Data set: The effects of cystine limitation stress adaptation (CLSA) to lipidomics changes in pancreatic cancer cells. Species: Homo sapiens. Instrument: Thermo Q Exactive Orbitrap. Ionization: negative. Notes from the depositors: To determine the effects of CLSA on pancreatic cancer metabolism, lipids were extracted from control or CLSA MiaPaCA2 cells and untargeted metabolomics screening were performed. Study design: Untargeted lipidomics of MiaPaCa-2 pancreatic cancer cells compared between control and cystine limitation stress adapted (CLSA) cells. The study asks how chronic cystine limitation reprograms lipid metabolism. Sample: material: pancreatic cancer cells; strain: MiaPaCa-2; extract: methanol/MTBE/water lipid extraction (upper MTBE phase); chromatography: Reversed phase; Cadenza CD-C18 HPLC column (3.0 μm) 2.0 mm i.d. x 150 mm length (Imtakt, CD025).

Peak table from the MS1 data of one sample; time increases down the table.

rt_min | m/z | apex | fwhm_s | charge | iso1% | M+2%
18.45 | 775.8710 | 2.9e5 | 10 | - | - | -
18.50 | 231.0878 | 2.9e5 | 50 | - | - | -
18.55 | 245.1031 | 3.2e5 | 9 | - | - | -
18.64 | 143.0359 | 2.2e5 | 27 | - | - | -
18.67 | 671.4672 | 4.9e5 | 14 | - | - | -
18.75 | 871.5577 | 5.5e5 | 12 | - | - | -
18.85 | 859.5401 | 5.7e5 | 9 | - | - | -
18.89 | 207.1398 | 3.1e5 | 15 | - | - | -
18.93 | 289.1294 | 3.6e5 | 42 | - | - | -
18.93 | 756.4846 | 1.7e5 | 10 | - | - | -
18.96 | 375.1665 | 2.0e5 | 24 | - | - | -
18.96 | 391.1612 | 1.2e5 | 9 | - | - | -
19.01 | 317.1246 | 5.5e5 | 21 | - | - | -
19.05 | 899.5710 | 3.8e5 | 12 | - | - | -
19.10 | 808.5161 | 4.8e5 | 7 | - | - | -
19.14 | 831.5901 | 5.0e5 | 11 | - | - | -
19.14 | 194.9894 | 1.8e5 | 32 | - | - | -
19.14 | 435.1879 | 1.2e5 | 16 | - | - | -
19.17 | 273.0982 | 4.6e5 | 34 | - | - | -
19.20 | 158.9764 | 5.0e5 | 5 | - | - | -
19.20 | 173.0100 | 4.8e5 | 8 | - | - | -
19.20 | 187.0619 | 1.5e5 | 16 | - | - | -
19.20 | 241.1085 | 1.4e5 | 21 | - | - | -
19.31 | 244.9858 | 2.3e5 | 51 | - | - | -
19.43 | 143.0723 | 3.5e5 | 96 | - | - | -
19.45 | 241.0111 | 1.2e5 | 21 | - | - | -
19.55 | 830.5564 | 4.8e5 | 18 | 1 | 45 | -
19.59 | 411.3848 | 4.6e5 | 22 | - | - | -
19.59 | 824.5849 | 3.4e5 | 11 | - | - | -
19.59 | 463.2191 | 2.1e5 | 25 | - | - | -
19.64 | 213.0776 | 2.4e5 | 18 | - | - | -
19.64 | 245.1034 | 2.4e5 | 24 | - | - | -
19.64 | 241.1087 | 1.5e5 | 14 | - | - | -
19.64 | 294.9827 | 1.3e5 | 14 | - | - | -
19.64 | 323.0139 | 1.0e5 | 18 | - | - | -
19.68 | 173.0464 | 5.0e5 | 16 | - | - | -
19.68 | 201.0776 | 4.0e5 | 78 | - | - | -
19.68 | 259.1188 | 3.3e5 | 41 | - | - | -
19.68 | 257.1033 | 2.7e5 | 27 | - | - | -
19.68 | 273.1345 | 2.6e5 | 20 | - | - | -
19.68 | 419.1929 | 2.6e5 | 18 | - | - | -
19.68 | 247.0826 | 2.4e5 | 18 | - | - | -
19.68 | 231.0879 | 2.3e5 | 20 | - | - | -
19.68 | 331.1405 | 2.0e5 | 16 | - | - | -
19.68 | 227.0930 | 1.8e5 | 12 | - | - | -
19.68 | 259.0014 | 1.7e5 | 11 | - | - | -
19.73 | 180.9743 | 2.6e5 | 18 | - | - | -
19.73 | 303.1090 | 2.2e5 | 24 | - | - | -
19.73 | 158.9795 | 2.1e5 | 18 | - | - | -
19.73 | 345.1562 | 2.1e5 | 18 | - | - | -
19.73 | 361.1511 | 2.0e5 | 21 | - | - | -
19.73 | 201.1140 | 1.7e5 | 16 | - | - | -
19.79 | 873.5556 | 3.7e5 | 10 | - | - | -
19.79 | 646.4848 | 3.6e5 | 11 | - | - | -
19.79 | 194.9894 | 2.8e5 | 13 | - | - | -
19.82 | 393.3744 | 4.7e5 | 10 | - | - | -
19.82 | 215.1294 | 2.9e5 | 51 | - | - | -
19.82 | 234.1586 | 1.9e5 | 33 | - | - | -
19.89 | 814.5645 | 4.6e5 | 8 | - | - | -
19.92 | 755.5479 | 2.1e5 | 12 | - | - | -
20.11 | 201.1486 | 3.5e5 | 11 | - | - | -
20.14 | 729.5319 | 3.4e5 | 6 | - | - | -
20.16 | 201.3993 | 2.6e5 | 8 | - | - | -
20.24 | 761.5383 | 4.8e5 | 10 | - | - | -
20.24 | 194.6445 | 2.6e5 | 9 | - | - | -
20.24 | 213.0775 | 1.8e5 | 14 | - | - | -
20.32 | 796.5551 | 3.1e5 | 9 | - | - | -
20.40 | 788.5868 | 4.5e5 | 11 | - | - | -
20.40 | 755.5487 | 3.4e5 | 18 | - | - | -
20.40 | 712.5332 | 2.9e5 | 11 | - | - | -
20.40 | 207.1397 | 1.3e5 | 14 | - | - | -
20.45 | 481.4266 | 3.5e5 | 21 | - | - | -
20.45 | 527.4326 | 3.2e5 | 23 | - | - | -
20.49 | 898.5852 | 3.8e5 | 9 | - | - | -
20.49 | 741.8986 | 3.4e5 | 15 | - | - | -
20.54 | 229.1450 | 1.5e5 | 36 | - | - | -
20.71 | 391.1617 | 2.4e5 | 23 | - | - | -
20.74 | 174.9569 | 2.7e5 | 25 | - | - | -
20.74 | 144.0465 | 1.8e5 | 12 | - | - | -
20.74 | 271.1188 | 1.6e5 | 57 | - | - | -
20.79 | 249.9784 | 3.1e5 | 12 | - | - | -
20.79 | 257.9394 | 2.7e5 | 16 | - | - | -
20.79 | 209.0049 | 1.8e5 | 9 | - | - | -
20.82 | 802.5767 | 5.4e5 | 9 | - | - | -
20.82 | 161.0465 | 4.7e5 | 17 | - | - | -
20.82 | 158.9765 | 4.4e5 | 13 | - | - | -
20.82 | 912.6003 | 3.7e5 | 10 | - | - | -
20.82 | 194.9893 | 3.0e5 | 17 | - | - | -
20.82 | 143.0724 | 2.9e5 | 74 | - | - | -
20.82 | 243.1242 | 1.9e5 | 33 | - | - | -
20.82 | 497.4581 | 1.7e5 | 15 | - | - | -
20.82 | 229.1087 | 1.6e5 | 15 | - | - | -
20.86 | 712.5325 | 4.7e5 | 10 | - | - | -
20.86 | 231.0878 | 4.5e5 | 13 | - | - | -
20.86 | 259.1188 | 4.5e5 | 21 | - | - | -
20.86 | 215.0930 | 4.1e5 | 27 | - | - | -
20.86 | 886.5852 | 3.8e5 | 17 | 1 | 53 | -
20.86 | 435.1881 | 2.4e5 | 16 | - | - | -
20.86 | 301.1297 | 2.1e5 | 34 | - | - | -
20.86 | 259.0825 | 1.3e5 | 25 | - | - | -
20.86 | 215.0570 | 1.1e5 | 17 | - | - | -
20.86 | 203.0569 | 1.1e5 | 28 | - | - | -
20.86 | 189.0414 | 9.3e4 | 11 | - | - | -
20.91 | 931.5577 | 5.5e5 | 10 | - | - | -
20.91 | 759.5233 | 3.9e5 | 11 | - | - | -
20.91 | 856.5783 | 2.8e5 | 17 | 1 | 49 | -
20.91 | 419.1931 | 2.8e5 | 13 | - | - | -
20.91 | 173.0100 | 2.6e5 | 21 | - | - | -
20.91 | 144.9928 | 2.4e5 | 18 | - | - | -
20.91 | 299.1140 | 1.2e5 | 41 | - | - | -
20.91 | 169.0516 | 1.0e5 | 21 | - | - | -
20.91 | 333.1195 | 8.6e4 | 16 | - | - | -
20.95 | 241.1087 | 2.3e5 | 24 | - | - | -
21.00 | 870.6293 | 4.6e5 | 15 | - | - | -
21.00 | 840.5820 | 3.0e5 | 21 | - | - | -
21.00 | 394.9769 | 1.2e5 | 20 | - | - | -
21.03 | 247.0827 | 2.9e5 | 27 | - | - | -
21.03 | 355.0202 | 1.5e5 | 20 | - | - | -
21.03 | 796.5824 | 1.1e5 | 29 | - | - | -
21.03 | 766.5838 | 1.1e5 | 15 | - | - | -
21.07 | 594.5479 | 1.5e5 | 9 | - | - | -
21.07 | 402.0069 | 1.3e5 | 27 | - | - | -
21.07 | 323.0143 | 1.3e5 | 36 | - | - | -
21.09 | 828.6167 | 4.1e5 | 15 | - | - | -
21.09 | 732.5509 | 3.0e5 | 11 | - | - | -
21.13 | 856.5386 | 4.4e5 | 12 | - | - | -
21.13 | 704.5280 | 3.8e5 | 14 | - | - | -
21.13 | 789.8990 | 3.0e5 | 15 | - | - | -
21.13 | 791.3230 | 2.7e5 | 12 | - | - | -
21.16 | 790.6777 | 5.7e5 | 15 | - | - | -
21.16 | 714.5477 | 2.7e5 | 13 | - | - | -
21.16 | 801.5773 | 2.2e5 | 15 | - | - | -
21.21 | 807.5912 | 3.6e5 | 9 | - | - | -
21.21 | 659.5045 | 1.9e5 | 15 | - | - | -
21.21 | 197.6538 | 9.7e4 | 13 | - | - | -
21.24 | 738.5482 | 4.9e5 | 12 | - | - | -
21.24 | 206.9735 | 9.0e4 | 24 | - | - | -
21.24 | 167.0723 | 8.0e4 | 34 | - | - | -
21.27 | 818.5364 | 3.8e5 | 9 | - | - | -
21.27 | 915.6023 | 2.9e5 | 12 | - | - | -
21.31 | 763.9215 | 2.6e5 | 12 | 1 | 41 | -
21.34 | 844.5921 | 3.4e5 | 8 | - | - | -
21.34 | 158.9795 | 2.6e5 | 57 | - | - | -
21.34 | 299.1504 | 7.3e4 | 39 | - | - | -
21.36 | 856.6142 | 5.5e5 | 12 | - | - | -
21.36 | 716.5288 | 4.3e5 | 17 | - | - | -
21.36 | 802.6022 | 4.3e5 | 14 | - | - | -
21.36 | 303.1091 | 2.2e5 | 23 | - | - | -
21.36 | 315.1454 | 2.0e5 | 21 | - | - | -
21.36 | 190.0156 | 1.0e5 | 38 | - | - | -
21.36 | 191.1500 | 9.3e4 | 8 | - | - | -
21.36 | 149.0254 | 9.1e4 | 39 | - | - | -
21.41 | 782.5761 | 3.7e5 | 10 | - | - | -
21.41 | 197.0829 | 1.6e5 | 22 | - | - | -
21.41 | 241.1451 | 1.4e5 | 34 | - | - | -
21.44 | 908.6445 | 4.6e5 | 10 | - | - | -
21.44 | 824.5840 | 2.9e5 | 11 | - | - | -
21.44 | 854.6349 | 2.0e5 | 18 | - | - | -
21.44 | 143.0361 | 1.9e5 | 21 | - | - | -
21.44 | 633.4894 | 1.5e5 | 9 | - | - | -
21.50 | 776.5882 | 5.1e5 | 13 | - | - | -
21.50 | 305.1248 | 2.8e5 | 16 | - | - | -
21.50 | 345.1563 | 2.4e5 | 19 | - | - | -
21.50 | 391.1980 | 1.2e5 | 44 | - | - | -
21.50 | 359.1351 | 1.2e5 | 28 | - | - | -
21.55 | 818.6242 | 5.2e5 | 16 | - | - | -
21.55 | 1150.7513 | 3.1e5 | 15 | - | - | -
21.55 | 474.8798 | 2.5e5 | 21 | - | - | -
21.55 | 287.1140 | 2.2e5 | 15 | - | - | -
21.55 | 317.1613 | 1.4e5 | 19 | - | - | -
21.55 | 447.1882 | 1.4e5 | 11 | - | - | -
21.55 | 295.2639 | 1.4e5 | 14 | - | - | -
21.55 | 934.6612 | 1.4e5 | 17 | - | - | -
21.55 | 318.1283 | 7.9e4 | 32 | - | - | -
21.55 | 431.2293 | 7.4e4 | 28 | - | - | -
21.55 | 158.0831 | 6.6e4 | 14 | - | - | -
21.61 | 915.6035 | 4.3e5 | 17 | - | - | -
21.61 | 816.5814 | 3.8e5 | 11 | - | - | -
21.61 | 828.5806 | 3.4e5 | 14 | 1 | 61 | -
21.61 | 866.6341 | 3.4e5 | 20 | - | - | -
21.61 | 662.5749 | 2.2e5 | 21 | - | - | -
21.61 | 878.5912 | 2.1e5 | 8 | - | - | -
21.61 | 259.0824 | 9.7e4 | 48 | - | - | -
21.61 | 287.1506 | 6.0e4 | 22 | - | - | -
21.61 | 141.0568 | 4.8e4 | 15 | - | - | -
21.66 | 926.6158 | 5.5e5 | 17 | 1 | 65 | -
21.66 | 862.5643 | 4.4e5 | 10 | 1 | 46 | -
21.66 | 568.4676 | 1.9e5 | 14 | - | - | -
21.66 | 391.0016 | 1.9e5 | 21 | - | - | -
21.66 | 337.0297 | 1.5e5 | 40 | - | - | -
21.66 | 230.9864 | 8.8e4 | 43 | - | - | -
21.66 | 455.0148 | 8.4e4 | 44 | - | - | -
21.66 | 335.1352 | 8.0e4 | 51 | - | - | -
21.66 | 217.0724 | 7.9e4 | 17 | - | - | -
21.66 | 168.9902 | 5.3e4 | 24 | - | - | -
21.69 | 567.4646 | 3.0e5 | 20 | - | - | -
21.69 | 877.5872 | 2.4e5 | 17 | - | - | -
21.69 | 303.1455 | 1.3e5 | 17 | - | - | -
21.69 | 151.0410 | 5.5e4 | 20 | - | - | -
21.69 | 180.9903 | 5.2e4 | 19 | - | - | -
21.72 | 894.6638 | 5.1e5 | 13 | - | - | -
21.72 | 215.1295 | 2.4e5 | 36 | - | - | -
21.72 | 373.1507 | 7.2e4 | 30 | - | - | -
21.78 | 627.5346 | 5.2e5 | 9 | - | - | -
21.78 | 692.3435 | 3.6e5 | 11 | - | - | -
21.78 | 840.5822 | 3.4e5 | 13 | 1 | 46 | -
21.78 | 394.9765 | 1.4e5 | 17 | - | - | -
21.78 | 227.1296 | 7.4e4 | 13 | - | - | -
21.83 | 988.7016 | 4.7e5 | 13 | 1 | 90 | -
21.83 | 776.5626 | 4.5e5 | 15 | - | - | -
21.83 | 710.5983 | 2.8e5 | 11 | - | - | -
21.83 | 206.9733 | 2.1e5 | 116 | - | - | -
21.83 | 472.8828 | 1.6e5 | 35 | - | - | -
21.83 | 169.0878 | 1.4e5 | 23 | - | - | -
21.83 | 469.0297 | 8.4e4 | 29 | - | - | -
21.83 | 219.0879 | 6.5e4 | 26 | - | - | -
21.83 | 347.1717 | 6.1e4 | 15 | - | - | -
21.83 | 305.1607 | 4.7e4 | 26 | - | - | -
21.83 | 255.1604 | 4.7e4 | 23 | - | - | -
21.87 | 846.6064 | 3.8e5 | 16 | 1 | 52 | -
21.87 | 833.3828 | 3.5e5 | 17 | - | - | -
21.87 | 636.5600 | 3.1e5 | 10 | - | - | -
21.87 | 849.6029 | 2.9e5 | 11 | 1 | 62 | -
21.87 | 233.1035 | 8.4e4 | 43 | - | - | -
21.87 | 218.9889 | 7.6e4 | 15 | - | - | -
21.87 | 358.9950 | 6.8e4 | 20 | - | - | -
21.90 | 701.5161 | 2.8e5 | 23 | - | - | -
21.90 | 831.8358 | 2.6e5 | 17 | - | - | -
21.90 | 916.5763 | 1.8e5 | 11 | - | - | -
21.90 | 208.1565 | 1.4e5 | 11 | - | - | -
21.90 | 1150.7518 | 1.3e5 | 8 | - | - | -
21.90 | 936.6344 | 8.6e4 | 8 | - | - | -
21.94 | 1125.7406 | 1.6e5 | 8 | - | - | -
21.94 | 154.9753 | 1.5e5 | 23 | - | - | -
21.94 | 231.1243 | 7.0e4 | 36 | - | - | -
21.94 | 250.1450 | 6.3e4 | 29 | - | - | -
21.94 | 255.1242 | 5.3e4 | 19 | - | - | -
21.97 | 776.5873 | 4.1e5 | 6 | - | - | -
21.97 | 866.6323 | 3.0e5 | 14 | 1 | 56 | -
21.97 | 792.5967 | 2.3e5 | 15 | 1 | 29 | -
21.97 | 197.0826 | 1.2e5 | 26 | - | - | -
22.01 | 730.5696 | 2.6e5 | 13 | - | - | -
22.01 | 823.5818 | 1.7e5 | 10 | 1 | 78 | -
22.01 | 185.0463 | 7.0e4 | 23 | - | - | -
22.01 | 321.0183 | 5.8e4 | 15 | - | - | -
22.05 | 688.5929 | 4.3e5 | 15 | 1 | 57 | -
22.05 | 838.5649 | 3.8e5 | 15 | - | - | -
22.05 | 923.6523 | 3.6e5 | 16 | 1 | 48 | -
22.05 | 740.5626 | 3.0e5 | 13 | 1 | 37 | -
22.05 | 441.3954 | 2.5e5 | 11 | - | - | -
22.05 | 255.0265 | 1.1e5 | 48 | - | - | -
22.10 | 774.5700 | 5.5e5 | 12 | 1 | 47 | -
22.10 | 844.9535 | 8.9e4 | 19 | - | - | -
22.16 | 936.6747 | 4.2e5 | 19 | 1 | 50 | -
22.16 | 988.7019 | 3.3e5 | 10 | - | - | -
22.16 | 243.1240 | 1.9e5 | 230 | - | - | -
22.16 | 305.0233 | 1.2e5 | 29 | - | - | -
22.16 | 271.2279 | 1.1e5 | 61 | - | - | -
22.16 | 315.1088 | 8.9e4 | 29 | - | - | -
22.16 | 217.0723 | 8.0e4 | 19 | - | - | -
22.16 | 203.0932 | 7.5e4 | 23 | - | - | -
22.16 | 367.0206 | 5.8e4 | 81 | - | - | -
22.21 | 892.6488 | 4.9e5 | 13 | - | - | -
22.21 | 690.5475 | 1.7e5 | 10 | - | - | -
22.21 | 419.0330 | 7.6e4 | 33 | - | - | -
22.27 | 742.5783 | 4.2e5 | 16 | - | - | -
22.27 | 555.4645 | 3.2e5 | 18 | - | - | -
22.27 | 431.1930 | 1.7e5 | 21 | - | - | -
22.27 | 199.1346 | 7.6e4 | 48 | - | - | -
22.32 | 807.5559 | 2.6e5 | 12 | - | - | -
22.32 | 828.5195 | 2.0e5 | 18 | - | - | -
22.32 | 283.2644 | 1.4e5 | 28 | - | - | -
22.32 | 185.1190 | 8.4e4 | 44 | - | - | -
22.32 | 319.0026 | 7.8e4 | 19 | - | - | -
22.32 | 211.1346 | 7.6e4 | 38 | - | - | -
22.32 | 271.0012 | 6.1e4 | 28 | - | - | -
22.32 | 481.0305 | 6.1e4 | 27 | - | - | -
22.37 | 708.6187 | 9.7e4 | 21 | - | - | -
22.37 | 417.0169 | 5.9e4 | 31 | - | - | -
22.42 | 848.5839 | 2.7e5 | 12 | - | - | -
22.42 | 143.0359 | 2.5e5 | 80 | - | - | -
22.42 | 880.5352 | 2.3e5 | 18 | - | - | -
22.42 | 881.6825 | 2.0e5 | 30 | - | - | -
22.42 | 742.5437 | 1.6e5 | 25 | - | - | -
22.42 | 830.5968 | 1.5e5 | 28 | - | - | -
22.42 | 297.9592 | 6.1e4 | 33 | - | - | -
22.46 | 786.5322 | 3.8e5 | 12 | - | - | -
22.46 | 766.5807 | 2.6e5 | 25 | - | - | -
22.46 | 676.5930 | 2.5e5 | 22 | - | - | -
22.46 | 843.6378 | 1.7e5 | 12 | - | - | -
22.46 | 345.1194 | 9.6e4 | 64 | - | - | -
22.46 | 898.6598 | 8.9e4 | 22 | - | - | -
22.51 | 866.6343 | 5.3e5 | 12 | 1 | 55 | -
22.51 | 444.9732 | 1.1e5 | 49 | - | - | -
22.51 | 259.9360 | 9.7e4 | 28 | - | - | -
22.51 | 168.9901 | 7.6e4 | 64 | - | - | -
22.51 | 465.0185 | 5.7e4 | 49 | - | - | -
22.51 | 150.0568 | 5.3e4 | 73 | - | - | -
22.57 | 273.0980 | 5.6e5 | 73 | - | - | -
22.57 | 231.0877 | 5.6e5 | 27 | 1 | 12 | -
22.57 | 613.5079 | 5.2e5 | 17 | - | - | -
22.57 | 259.1187 | 5.2e5 | 230 | - | - | -
22.57 | 245.1032 | 5.1e5 | 27 | - | - | -
22.57 | 248.9607 | 4.7e5 | 17 | - | - | -
22.57 | 752.5656 | 4.7e5 | 13 | - | - | -
22.57 | 826.6460 | 4.4e5 | 13 | 1 | 45 | -
22.57 | 868.6127 | 4.2e5 | 17 | 1 | 55 | -
22.57 | 884.6448 | 3.5e5 | 13 | - | - | -
22.57 | 273.1343 | 3.5e5 | 76 | - | - | -
22.57 | 1235.8035 | 3.5e5 | 13 | - | - | -
22.57 | 257.9393 | 3.3e5 | 26 | - | - | -
22.57 | 866.3444 | 3.2e5 | 13 | - | - | -
22.57 | 831.6639 | 3.2e5 | 13 | - | - | -
22.57 | 187.0619 | 3.1e5 | 73 | - | - | -
22.57 | 316.9482 | 2.7e5 | 13 | - | - | -
22.57 | 920.6820 | 2.7e5 | 17 | 1 | 48 | -
22.57 | 682.5313 | 2.6e5 | 13 | 1 | 54 | -
22.57 | 243.0875 | 2.4e5 | 26 | - | - | -
22.57 | 259.0823 | 2.1e5 | 65 | - | - | -
22.57 | 275.1136 | 2.0e5 | 95 | - | - | -
22.57 | 204.9737 | 2.0e5 | 17 | - | - | -
22.57 | 217.0722 | 2.0e5 | 51 | - | - | -
22.57 | 289.0930 | 1.9e5 | 16 | - | - | -
22.57 | 161.0464 | 1.8e5 | 36 | - | - | -
22.57 | 203.0568 | 1.8e5 | 23 | - | - | -
22.57 | 189.0411 | 1.7e5 | 17 | - | - | -
22.57 | 176.9988 | 1.6e5 | 19 | - | - | -
22.57 | 917.6173 | 1.6e5 | 13 | 1 | 62 | -
22.57 | 185.0462 | 1.5e5 | 19 | - | - | -
22.57 | 245.0668 | 1.4e5 | 27 | - | - | -
22.57 | 838.5638 | 1.3e5 | 17 | - | - | -
22.57 | 189.0776 | 1.3e5 | 68 | - | - | -
22.57 | 169.0878 | 1.3e5 | 115 | - | - | -
22.57 | 217.1086 | 1.2e5 | 80 | - | - | -
22.57 | 509.2242 | 1.1e5 | 20 | - | - | -
22.57 | 914.6151 | 1.1e5 | 17 | - | - | -
22.57 | 223.0203 | 1.1e5 | 19 | - | - | -
22.57 | 379.1615 | 1.1e5 | 46 | - | - | -
22.57 | 465.2345 | 1.0e5 | 33 | - | - | -
22.57 | 285.0981 | 9.8e4 | 22 | - | - | -
22.57 | 271.0823 | 9.4e4 | 17 | - | - | -
22.57 | 191.0144 | 8.4e4 | 55 | - | - | -
22.57 | 384.9357 | 8.0e4 | 23 | - | - | -
22.57 | 788.5466 | 7.9e4 | 17 | - | - | -
22.57 | 261.1344 | 7.4e4 | 17 | - | - | -
22.57 | 155.0359 | 6.4e4 | 42 | - | - | -
22.57 | 307.0021 | 6.3e4 | 64 | - | - | -
22.62 | 629.4944 | 3.0e5 | 10 | - | - | -
22.62 | 175.0619 | 2.7e5 | 20 | - | - | -
22.62 | 227.0930 | 2.5e5 | 68 | - | - | -
22.62 | 682.6032 | 2.4e5 | 10 | - | - | -
22.62 | 213.0774 | 2.3e5 | 75 | - | - | -
22.62 | 241.0109 | 2.2e5 | 73 | - | - | -
22.62 | 493.4994 | 2.0e5 | 37 | - | - | -
22.62 | 209.0048 | 1.9e5 | 62 | - | - | -
22.62 | 255.0876 | 1.8e5 | 68 | - | - | -
22.62 | 215.0567 | 1.7e5 | 20 | - | - | -
22.62 | 229.0720 | 1.6e5 | 17 | - | - | -
22.62 | 491.4837 | 1.5e5 | 22 | - | - | -
22.62 | 203.0932 | 1.4e5 | 40 | - | - | -
22.62 | 197.0825 | 1.3e5 | 65 | - | - | -
22.62 | 160.0705 | 1.3e5 | 33 | - | - | -
22.62 | 677.5969 | 1.3e5 | 22 | - | - | -
22.62 | 293.1762 | 1.1e5 | 19 | - | - | -
22.62 | 241.0721 | 1.1e5 | 20 | - | - | -
22.62 | 481.2294 | 1.0e5 | 33 | - | - | -
22.62 | 884.6051 | 1.0e5 | 17 | - | - | -
22.62 | 285.1345 | 1.0e5 | 50 | - | - | -
22.62 | 219.0879 | 1.0e5 | 22 | - | - | -
22.62 | 553.2495 | 9.4e4 | 13 | - | - | -
22.62 | 549.2551 | 9.2e4 | 52 | - | - | -
22.62 | 231.1241 | 8.7e4 | 17 | - | - | -
22.62 | 226.9664 | 8.6e4 | 46 | - | - | -
22.62 | 831.6043 | 8.2e4 | 22 | - | - | -
22.62 | 159.0308 | 7.9e4 | 17 | - | - | -
22.62 | 231.0513 | 7.4e4 | 19 | - | - | -
22.62 | 220.9686 | 6.3e4 | 28 | - | - | -
22.62 | 167.0722 | 6.2e4 | 39 | - | - | -
22.62 | 247.1190 | 6.0e4 | 62 | - | - | -
22.62 | 285.1711 | 5.9e4 | 30 | - | - | -
22.68 | 656.5131 | 4.1e5 | 17 | 1 | 42 | -
22.68 | 742.5786 | 2.7e5 | 13 | 1 | 39 | -
22.68 | 834.6063 | 2.3e5 | 13 | 1 | 47 | -
22.68 | 402.0069 | 1.3e5 | 65 | - | - | -
22.68 | 200.9987 | 5.2e4 | 20 | - | - | -
22.74 | 857.6822 | 5.0e5 | 17 | 1 | 47 | -
22.74 | 911.6577 | 4.3e5 | 29 | 1 | 53 | -
22.74 | 869.6858 | 2.8e5 | 27 | - | - | -
22.74 | 690.5472 | 2.7e5 | 20 | - | - | -
22.74 | 199.0619 | 1.1e5 | 163 | - | - | -
22.74 | 290.1329 | 7.5e4 | 83 | - | - | -
22.74 | 1028.7306 | 6.3e4 | 17 | - | - | -
22.79 | 678.6085 | 4.6e5 | 13 | - | - | -
22.79 | 794.6131 | 1.8e5 | 20 | 1 | 51 | -
22.79 | 865.5872 | 1.6e5 | 17 | - | - | -
22.79 | 539.5044 | 1.0e5 | 30 | - | - | -
22.79 | 188.1017 | 1.0e5 | 54 | - | - | -
22.79 | 716.5286 | 9.2e4 | 27 | - | - | -
22.79 | 1161.7393 | 8.9e4 | 23 | - | - | -
22.79 | 319.0026 | 6.9e4 | 52 | - | - | -
